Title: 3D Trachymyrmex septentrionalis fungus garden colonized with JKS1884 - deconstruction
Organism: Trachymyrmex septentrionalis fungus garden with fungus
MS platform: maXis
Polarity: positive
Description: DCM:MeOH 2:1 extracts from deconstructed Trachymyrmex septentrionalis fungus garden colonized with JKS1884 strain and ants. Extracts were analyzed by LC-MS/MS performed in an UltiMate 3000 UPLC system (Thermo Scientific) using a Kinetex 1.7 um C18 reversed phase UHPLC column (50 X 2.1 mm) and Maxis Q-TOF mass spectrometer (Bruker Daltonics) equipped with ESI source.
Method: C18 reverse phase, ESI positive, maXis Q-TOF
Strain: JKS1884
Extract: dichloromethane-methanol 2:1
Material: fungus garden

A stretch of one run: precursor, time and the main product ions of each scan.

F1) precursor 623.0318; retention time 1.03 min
strong (>30%): 623.0325 558.0161 540.0059 477.9905
medium (5-30%): 541.0116 478.9906 475.9946 457.9869 455.9866 415.9712 413.9768 393.9709 353.9543 351.9588 331.9540 289.9405
weak (<5%): 373.9616 352.9424

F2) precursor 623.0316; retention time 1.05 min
strong (>30%): 623.0341 558.0169 540.0063 477.9885
medium (5-30%): 541.0093 475.9940 457.9810 455.9873 415.9721 413.9758 393.9687 351.9590 331.9531 291.9391 289.9446
weak (<5%): 478.9892 395.9664 353.9553

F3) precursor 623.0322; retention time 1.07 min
strong (>30%): 623.0322 558.0170 540.0060 477.9893
medium (5-30%): 541.0085 475.9936 457.9825 455.9863 415.9727 413.9777 395.9655 393.9698 373.9636 351.9587 331.9537 289.9437 269.9377
weak (<5%): 333.9478

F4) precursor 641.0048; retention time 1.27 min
strong (>30%): 602.0204
medium (5-30%): 609.0526 603.0295 540.0068 445.1233 275.1234 273.1074 269.0663 253.1176 239.1106 235.0761 216.0902 174.0620

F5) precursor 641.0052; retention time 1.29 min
strong (>30%): 602.0241
medium (5-30%): 603.0226 582.0200 486.1886 405.2736 311.1545 287.0511 283.1637 265.9278 246.0634 243.1306 213.1200 158.0904

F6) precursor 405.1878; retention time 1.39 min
strong (>30%): 262.1279 246.0987 144.1021
medium (5-30%): 362.2406 342.2382 337.2022 291.1124 250.1203 244.1225 224.0543 216.1188 197.1577 178.0480 159.1178 155.0773 128.0724 116.0732 98.0986

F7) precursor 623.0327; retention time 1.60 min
strong (>30%): 623.0319 558.0148 540.0054 477.9881
medium (5-30%): 541.0112 475.9930 457.9819 455.9874 415.9724 413.9781 393.9701 351.9606 331.9532 289.9402
weak (<5%): 478.9808 373.9626 353.9537 287.9471

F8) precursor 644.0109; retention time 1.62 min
strong (>30%): 644.0136 602.0315
medium (5-30%): 640.8907 619.9681 618.9922 604.0455 603.0261 562.0047 537.9873 519.9837 518.0024 504.0896 490.0027 420.8231 383.0892 359.1013 331.2119 331.0914

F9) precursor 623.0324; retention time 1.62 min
strong (>30%): 623.0325 558.0156 540.0063 477.9882
medium (5-30%): 541.0104 475.9948 457.9841 455.9871 415.9728 413.9765 393.9689 373.9657 351.9622 331.9538 289.9429
weak (<5%): 478.9918 353.9560 291.9406

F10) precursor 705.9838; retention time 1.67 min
strong (>30%): 705.9843 644.0115
medium (5-30%): 685.9684 645.0141 622.0301 603.0212 602.9636 602.0231 547.1288 535.9945 519.0281 517.9917 459.2103 369.1942 356.0177 347.1014 229.0556 102.9667

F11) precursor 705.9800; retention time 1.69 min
strong (>30%): 705.9901 644.0068
medium (5-30%): 703.9837 685.9842 665.9771 655.7194 645.0071 622.0489 603.0454 602.0200 582.0114 577.6974 497.9952 497.1528 380.0452 336.1266 270.9866 244.0625

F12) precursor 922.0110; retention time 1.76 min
strong (>30%): 922.0161
medium (5-30%): 789.9679 698.0068 644.0208 622.0587 622.0098 593.6260 320.8958 301.1480 223.0852
weak (<5%): 588.6740 317.0899 301.0850 298.3374 284.1512 277.1432 275.0818 265.0004

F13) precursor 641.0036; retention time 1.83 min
strong (>30%): 641.0030 602.0193
medium (5-30%): 638.2993 630.9810 622.0297 603.0198 554.8439 538.0112 483.1886 466.1420 448.9603 414.9529 394.9663 384.0875 343.0947 327.0028 320.9985 290.9670

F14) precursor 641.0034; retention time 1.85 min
strong (>30%): 602.0131
medium (5-30%): 641.0041 603.0233 583.0338 582.0236 566.1422 470.9185 397.1771 361.0262 353.1924 301.0889 288.0432 237.0851

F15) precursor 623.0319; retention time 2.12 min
strong (>30%): 623.0333 558.0168 540.0065 477.9889
medium (5-30%): 541.0083 478.9861 475.9948 457.9839 455.9871 415.9724 413.9767 393.9712 353.9563 351.9588 331.9536 289.9432 287.9480 269.9378

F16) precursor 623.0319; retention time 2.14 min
strong (>30%): 623.0328 558.0162 540.0056 477.9892
medium (5-30%): 541.0101 475.9951 457.9817 455.9885 415.9723 413.9770 395.9655 393.9700 351.9626 331.9529 289.9449
weak (<5%): 353.9547 291.9389 245.9376

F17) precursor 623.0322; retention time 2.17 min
strong (>30%): 623.0322 558.0169 540.0060 477.9884
medium (5-30%): 541.0040 478.9886 475.9941 457.9840 455.9872 415.9716 413.9781 395.9663 393.9705 353.9555 351.9582 331.9529 289.9435
weak (<5%): 287.9452

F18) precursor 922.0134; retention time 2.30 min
strong (>30%): 922.0146
medium (5-30%): 680.1644 622.0209 600.7077 536.6158 305.1401 301.0711
weak (<5%): 777.6411 749.5557 679.1991 648.0441 643.9388 555.6157 416.2688 391.9836 321.1588 293.1673 213.1209

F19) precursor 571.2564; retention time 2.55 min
strong (>30%): 301.0717 293.1716
medium (5-30%): 302.0752 294.1773 291.1545
weak (<5%): 310.1618 295.1762 295.1483 276.1440 249.1204 226.0285 214.1253 213.1254 204.0849 197.1285 185.0941

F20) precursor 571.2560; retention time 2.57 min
strong (>30%): 301.0729 293.1730
medium (5-30%): 303.0702 302.0721 294.1775 293.1373 213.1187
weak (<5%): 379.1848 371.0639 339.0730 319.0766 295.1537 292.1587 291.1507 283.1309 269.1082 226.0220 118.0551

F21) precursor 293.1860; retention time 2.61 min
strong (>30%): 202.1075 145.0488 102.0928
medium (5-30%): 223.0533 203.1115 128.1074 123.1174
weak (<5%): 291.1570 285.1887 284.1917 237.0652 235.0804 195.0538 193.1408 143.0316 136.0736 124.1188 101.0251

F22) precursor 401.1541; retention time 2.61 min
strong (>30%): 224.0575 220.0968 209.1297 144.1049
medium (5-30%): 383.1490 242.0632 237.1241 221.0997 213.1239 213.0719 181.1326 178.0464 171.1163 166.0524 159.1202 132.1040 98.0962
weak (<5%): 183.1260

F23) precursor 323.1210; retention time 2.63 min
strong (>30%): 178.0509
medium (5-30%): 323.1235 307.1572 237.1308 216.0258 211.0399 210.0374 209.1280 206.0444 202.1233 186.0922 179.0525 157.0979 150.0595 121.0985 120.0787 119.0475 104.0767

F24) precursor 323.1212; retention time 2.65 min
strong (>30%): 178.0500
medium (5-30%): 323.1208 210.0374 206.0493 205.0590 191.0829 187.0924 177.1015 177.0634 141.0649 120.0795 110.0745 108.0833
weak (<5%): 223.0497 213.1216 179.0506 132.0034 116.0649

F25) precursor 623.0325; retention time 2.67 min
strong (>30%): 623.0315 558.0167 540.0059 477.9892
medium (5-30%): 541.0092 478.9846 475.9936 457.9812 455.9872 415.9717 413.9759 395.9643 393.9698 353.9536 351.9598 331.9534 290.9272 289.9425

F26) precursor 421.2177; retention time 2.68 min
strong (>30%): 262.1290 144.1021
medium (5-30%): 421.2193 383.1457 276.1443 263.1348 258.1343 257.1903 245.1216 244.1199 224.0568 220.1048 216.1226 209.1285 181.1360 145.1055 133.0515 98.0976

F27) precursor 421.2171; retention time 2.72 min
strong (>30%): 262.1283 144.1026 133.0490
medium (5-30%): 419.1606 402.1628 276.1372 263.1287 260.1121 257.1817 249.1095 244.1179 226.1161 220.0987 174.1012 164.0429 136.0725 132.0829 98.0951

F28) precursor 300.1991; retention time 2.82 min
strong (>30%): 216.1221 202.1067 144.1034
medium (5-30%): 246.1405 245.1476 227.1411 217.1258 203.1131 193.1353 169.1005 159.0669 145.0990 145.0481 143.0936 140.1452 123.1186 116.1088 102.0932

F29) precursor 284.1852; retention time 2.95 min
strong (>30%): 202.1071 145.0486
medium (5-30%): 284.1879 243.1457 237.1437 228.1268 203.1106 166.0609 164.1175 123.1194 95.0897
weak (<5%): 256.1488 189.0754 187.1164 183.1139 182.1268 140.1437 102.0953

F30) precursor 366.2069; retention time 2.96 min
strong (>30%): 208.0971
medium (5-30%): 309.1551 261.1339 220.1066 213.1230 209.0977 166.0601 148.0776 144.1018 116.0719
weak (<5%): 281.1565 279.1466 266.0815 248.1083 174.0829 135.0694 121.0656 110.0699

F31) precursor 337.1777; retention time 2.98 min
strong (>30%): 220.0957 144.1024
medium (5-30%): 177.0690 98.0976
weak (<5%): 243.0482 232.0334 223.1221 221.1052 213.1246 205.0636 197.1269 192.0724 192.0281 184.0625 173.0968 164.0380 145.1058 120.0815

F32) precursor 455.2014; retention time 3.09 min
strong (>30%): 296.1127 178.0868 132.0813
medium (5-30%): 297.1162 291.1706 278.1021 179.0906 133.0846 120.0822
weak (<5%): 455.2002 298.1173 228.1319 217.1713 200.1413 130.0603 119.0346 115.0572 105.0721

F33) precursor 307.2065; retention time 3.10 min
strong (>30%): 216.1225 202.1074 116.1073
medium (5-30%): 291.1536 284.1864 247.1330 228.1243 227.1329 217.1258 206.1187 203.1125 200.1474 198.1816 159.0659 145.0482 124.1224 123.1167 120.0791

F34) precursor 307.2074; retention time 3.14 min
strong (>30%): 216.1235 202.1072 123.1183 116.1096
medium (5-30%): 273.0322 247.1363 242.1424 241.1234 228.1160 217.1283 203.1108 200.1446 189.0887 159.0661 142.1208 124.1198 102.0933 101.0229

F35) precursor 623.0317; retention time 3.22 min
strong (>30%): 623.0323 558.0171 540.0066 477.9893
medium (5-30%): 541.0076 478.9845 475.9940 457.9838 455.9868 415.9714 413.9769 395.9684 393.9706 353.9526 351.9595 331.9544 289.9425 125.9922

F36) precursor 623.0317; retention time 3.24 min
strong (>30%): 623.0330 558.0153 540.0056 477.9893
medium (5-30%): 541.0090 475.9933 457.9837 455.9876 415.9729 413.9761 393.9707 353.9538 351.9598 331.9537 329.9572 289.9431
weak (<5%): 478.9847 291.9395

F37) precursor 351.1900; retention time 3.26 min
strong (>30%): 192.0657 158.1180
medium (5-30%): 234.1134 193.0694 178.0485 159.1180
weak (<5%): 235.1123 213.1289 144.0927 141.0559 102.0536

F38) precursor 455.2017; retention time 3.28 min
strong (>30%): 296.1131 178.0855 132.0822
medium (5-30%): 301.1749 298.1982 297.1159 292.1682 278.1057 250.1044 235.1513 203.1084 179.0932 139.0580 133.0885 120.0837 117.0590
weak (<5%): 234.0874 227.1417

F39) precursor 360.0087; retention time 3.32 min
strong (>30%): 216.1237 202.1062
medium (5-30%): 341.2372 242.1393 217.1299 203.1089 199.1795 187.1594 183.1080 159.0645 145.0508 126.0547 123.1171 115.0417 99.0457
weak (<5%): 243.1437 143.0953 140.1419

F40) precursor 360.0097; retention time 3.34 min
strong (>30%): 216.1230 202.1078 159.0648
medium (5-30%): 324.2162 245.1513 242.1395 217.1289 203.1093 199.1799 145.0480 140.1468 123.1198 115.0401 99.0437
weak (<5%): 259.1329 254.1330 204.1215 128.1066

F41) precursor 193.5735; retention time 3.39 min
strong (>30%): 182.0676 173.0588 164.0673 135.0454
medium (5-30%): 191.0722 174.9999 174.0351 171.0475 154.0318 147.1179 147.0001 145.0312 123.9668 107.0477

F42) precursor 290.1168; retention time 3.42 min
strong (>30%): 236.0554
medium (5-30%): 202.1089 181.1003 133.1022 123.0846
weak (<5%): 273.1535 243.1173 230.1009 229.0766 201.1629 201.1316 175.0822 169.1021 145.1031 139.0722 138.0888 107.0865 95.0916

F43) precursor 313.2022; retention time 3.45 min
strong (>30%): 309.1260 146.1181 100.1137
medium (5-30%): 305.1334 297.6819 291.1129 266.0800 228.1377 213.0690 200.1387 198.0948 190.0507 188.1429 185.0683 178.1600 172.0413 124.0736 96.0830

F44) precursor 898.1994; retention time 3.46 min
strong (>30%): 277.1772
medium (5-30%): 644.0137 278.1778
weak (<5%): 645.0103 494.1732 279.1931 277.1329 213.1264

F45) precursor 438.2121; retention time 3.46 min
strong (>30%): 403.1916 402.1908 363.1789 345.1664
medium (5-30%): 381.1980 356.1797 346.1750 327.1557 317.1731 303.1554 300.1248 281.1572 277.1363 271.1640 247.0963 234.1122 191.0697 175.1148

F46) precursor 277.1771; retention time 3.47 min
strong (>30%): 277.1773 234.1117 178.0498 166.0507
medium (5-30%): 149.0217
weak (<5%): 263.1035 251.1209 233.1152 218.1116 216.1864 202.1099 192.0691 171.0821 165.0217 145.0482 137.0253 121.1036 99.0554

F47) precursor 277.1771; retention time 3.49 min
strong (>30%): 277.1768 234.1119 178.0495 166.0500
medium (5-30%): 268.0826 218.1116 192.0616 177.0922 172.0834 149.0229 144.0924 123.1159 123.0462
weak (<5%): 191.0873 186.9735 133.0997 125.0191 102.0985

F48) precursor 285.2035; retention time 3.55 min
strong (>30%): 185.0709
medium (5-30%): 285.2038 245.1473 241.1523 213.0627 202.1086 201.1661 186.0748 183.1246 167.0640 157.0869 155.9779 145.0493 123.1193 120.0850 102.0904 99.0489 96.0919

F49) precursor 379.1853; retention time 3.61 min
strong (>30%): 220.0965
medium (5-30%): 234.1130 221.1018 204.0643 178.0519 166.0508
weak (<5%): 377.2087 315.1531 269.1491 267.1313 235.1130 232.0564 222.0975 222.0757 215.1422 202.1076 192.0667 189.1304

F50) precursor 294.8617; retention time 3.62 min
strong (>30%): 202.1078 145.0483
medium (5-30%): 293.1707 255.0287 247.0848 236.0525 231.1371 227.1467 216.1238 203.1099 195.1159 185.1285 175.1455 159.0624 143.0741 123.1182 102.0928 99.0460

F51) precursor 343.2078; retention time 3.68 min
strong (>30%): 343.2097
medium (5-30%): 325.1952 307.1804 143.0315
weak (<5%): 246.1405 243.0960 241.1162 237.1454 225.1129 217.0762 213.1633 200.1291 145.0490 130.0895 121.1084 111.0595 105.0727 101.0260

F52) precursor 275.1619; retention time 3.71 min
strong (>30%): 265.1016 261.0786 231.0487 205.0975 204.1740 198.0986 181.0731 171.1176 161.0977 148.0411 147.1155 145.1052 136.0560 131.0877 121.1027 105.0753 102.0878 97.0657

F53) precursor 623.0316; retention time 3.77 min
strong (>30%): 623.0314 558.0173 540.0056 477.9872
medium (5-30%): 541.0090 478.9927 475.9919 457.9830 455.9892 415.9711 413.9771 393.9694 353.9544 351.9599 331.9521 289.9436
weak (<5%): 333.9478 329.9577

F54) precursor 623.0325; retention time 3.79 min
strong (>30%): 623.0318 558.0173 540.0066 477.9893
medium (5-30%): 541.0098 475.9933 457.9825 455.9861 415.9729 413.9763 393.9696 353.9535 351.9597 331.9538 289.9437
weak (<5%): 395.9654 290.9272 269.9361

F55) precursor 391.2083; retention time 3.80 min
strong (>30%): 391.2072 234.1126 178.0508
medium (5-30%): 389.2417 389.2037 389.1621 373.1994 371.2281 329.2006 321.1672 235.1167 202.1084 195.0393 166.0543 149.0243 123.1178 121.0381 120.0794

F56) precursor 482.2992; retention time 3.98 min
strong (>30%): 482.3046 451.2605 434.2527 433.2476
medium (5-30%): 452.2587 423.2738 394.2212 393.2169 379.2031 375.2082 228.1426 190.1626 103.0414
weak (<5%): 480.2846 431.2282 397.2063 216.1010 149.0913

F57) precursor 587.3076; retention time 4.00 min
strong (>30%): 234.1119 213.1235
medium (5-30%): 262.1074 235.1171 232.0964 214.1278 178.0529 116.0700
weak (<5%): 558.0152 375.2003 263.1077 241.1750 192.0636 120.0891

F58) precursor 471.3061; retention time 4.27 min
strong (>30%): 471.3047 371.2172 324.2146 216.1244 202.1064 145.0514
medium (5-30%): 372.2175 332.1837 331.1865 284.1815 258.1696 203.1092 184.1716 162.0756 159.0677 125.0988 123.1174 102.0928

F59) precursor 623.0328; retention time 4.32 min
strong (>30%): 623.0334 558.0176 540.0062 477.9901
medium (5-30%): 559.0181 541.0068 475.9933 457.9839 455.9867 415.9723 413.9763 393.9710 351.9576 331.9557 289.9413 287.9453
weak (<5%): 478.9893 290.9275

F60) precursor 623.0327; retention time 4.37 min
strong (>30%): 623.0323 558.0167 540.0061 477.9895
medium (5-30%): 541.0098 475.9921 457.9856 455.9862 415.9724 413.9774 393.9705 351.9596 331.9542
weak (<5%): 559.0184 478.9843 395.9661 317.0670 289.9428
